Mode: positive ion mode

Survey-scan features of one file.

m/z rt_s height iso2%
117.936 447 1.2e1 -
100.508 448 2.0e1 -
149.946 448 8.7e0 -
113.019 448 8.1e0 -
112.016 449 4.0e1 -
169.979 449 2.6e1 -
102.015 449 8.5e0 -
147.118 449 4.4e1 -
112.956 449 1.1e1 -
141.959 450 4.2e1 -
285.066 450 2.0e1 -
159.966 450 1.4e1 -
323.083 450 3.8e1 -
193.115 450 6.1e0 -
204.967 450 4.1e0 -
171.997 451 1.7e1 -
158.005 451 1.5e1 -
182.968 451 1.1e1 -
144.983 451 8.1e0 -
158.001 452 1.8e1 -
211.131 452 1.4e1 -
776.333 453 6.1e0 -
101.073 453 5.1e0 -
713.409 453 3.7e1 -
367.160 453 3.7e1 -
171.106 453 2.3e1 -
880.288 453 1.1e1 -
769.322 453 1.1e1 -
107.086 453 1.0e1 -
712.394 454 4.3e1 -
133.104 454 2.9e1 -
625.469 454 2.5e1 -
699.424 454 2.0e1 -
111.083 454 1.7e1 -
817.332 454 1.4e1 -
117.069 454 6.1e0 -
267.068 454 4.1e1 -
613.301 454 4.0e1 -
426.183 454 2.7e1 -
238.069 454 1.6e1 -
